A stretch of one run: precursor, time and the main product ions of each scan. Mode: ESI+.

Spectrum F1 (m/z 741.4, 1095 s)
(741.4 : 10000)
(619.0 : 3108)
(598.7 : 3010)
(556.2 : 2766)
(739.3 : 2766)
(686.7 : 2671)
(544.5 : 2524)
(512.2 : 2476)
(570.7 : 2427)
(422.4 : 2330)
(724.4 : 2233)
(739.4 : 2233)
(592.2 : 2136)
(645.8 : 2136)

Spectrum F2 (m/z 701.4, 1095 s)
(701.4 : 10000)
(556.4 : 3040)
(59.5 : 2793)
(650.2 : 2451)
(532.8 : 2303)
(586.4 : 2255)
(677.1 : 2255)
(549.0 : 2206)
(576.2 : 2206)
(665.8 : 2108)
(448.9 : 2059)
(308.0 : 2009)
(556.3 : 2009)
(481.8 : 1960)

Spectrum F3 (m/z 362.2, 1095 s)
(362.2 : 10000)
(339.9 : 3945)
(241.1 : 3889)
(271.9 : 3501)
(345.8 : 3445)
(356.9 : 3445)
(225.1 : 3223)
(222.9 : 3057)
(299.9 : 3057)
(272.9 : 2944)
(347.6 : 2944)
(322.9 : 2778)
(333.0 : 2778)
(308.9 : 2612)

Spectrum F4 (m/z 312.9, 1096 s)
(294.9 : 10000)
(276.9 : 8354)
(312.9 : 3245)
(209.2 : 2622)
(233.9 : 2578)
(303.3 : 2578)
(224.1 : 2534)
(240.4 : 2444)
(235.4 : 2356)
(300.9 : 2356)
(141.1 : 2267)
(284.9 : 2222)
(313.0 : 2222)
(191.1 : 2178)

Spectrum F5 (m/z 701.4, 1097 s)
(701.4 : 10000)
(547.8 : 3757)
(199.1 : 3250)
(604.7 : 2866)
(681.0 : 2866)
(559.5 : 2676)
(657.2 : 2612)
(667.5 : 2549)
(646.2 : 2484)
(661.1 : 2357)
(329.2 : 2229)
(653.7 : 2229)
(618.8 : 2102)
(634.8 : 2102)

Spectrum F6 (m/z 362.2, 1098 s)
(362.2 : 10000)
(336.9 : 1526)
(282.9 : 1022)
(299.9 : 992)
(314.9 : 963)
(311.9 : 948)
(362.1 : 948)
(234.9 : 933)
(316.2 : 889)
(216.4 : 845)
(359.7 : 829)
(362.0 : 829)
(348.0 : 800)
(327.9 : 785)

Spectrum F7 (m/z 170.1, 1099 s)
(134.9 : 10000)
(134.0 : 6953)
(130.0 : 5171)
(149.0 : 4368)
(145.1 : 4194)
(135.1 : 3679)
(142.9 : 3506)
(148.0 : 3506)
(120.0 : 3333)
(125.0 : 3276)
(136.9 : 3276)
(125.0 : 3162)
(148.1 : 3103)
(153.5 : 3047)

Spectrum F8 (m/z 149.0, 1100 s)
(130.0 : 10000)
(119.5 : 7349)
(122.0 : 6631)
(110.0 : 6226)
(133.1 : 6123)
(99.5 : 5815)
(128.1 : 5713)
(129.0 : 5713)
(127.0 : 5103)
(143.1 : 5103)
(117.0 : 4795)
(66.3 : 4592)
(113.0 : 4490)
(145.5 : 4285)

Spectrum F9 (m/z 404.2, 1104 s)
(404.2 : 10000)
(401.7 : 3396)
(398.8 : 2583)
(355.4 : 2251)
(232.1 : 2067)
(294.9 : 1919)
(330.9 : 1919)
(389.5 : 1844)
(64.3 : 1808)
(346.9 : 1698)
(129.1 : 1624)
(278.9 : 1624)
(368.9 : 1624)
(379.2 : 1624)

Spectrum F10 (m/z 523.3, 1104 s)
(498.5 : 10000)
(480.5 : 4038)
(274.6 : 3726)
(499.0 : 3540)
(508.0 : 3540)
(510.5 : 3416)
(507.5 : 3167)
(523.3 : 3167)
(226.3 : 3105)
(489.5 : 3105)
(510.0 : 3044)
(523.3 : 3044)
(195.1 : 2981)
(498.6 : 2920)

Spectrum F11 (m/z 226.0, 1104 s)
(185.0 : 10000)
(121.0 : 5088)
(79.2 : 4172)
(187.0 : 3542)
(193.5 : 3315)
(150.7 : 3086)
(166.2 : 3086)
(208.0 : 2971)
(212.5 : 2971)
(173.0 : 2856)
(199.0 : 2856)
(118.9 : 2800)
(95.1 : 2742)
(199.4 : 2742)

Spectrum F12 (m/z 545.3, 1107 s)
(507.5 : 10000)
(545.3 : 7417)
(508.0 : 5229)
(464.9 : 4636)
(508.0 : 4636)
(440.9 : 3906)
(510.0 : 3840)
(498.5 : 3708)
(492.8 : 3643)
(510.5 : 3577)
(505.1 : 3511)
(499.1 : 3376)
(410.9 : 3311)
(499.0 : 3311)

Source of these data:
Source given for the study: mouse
Instrument: maXis
Data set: Autism MIA mouse model 20140808
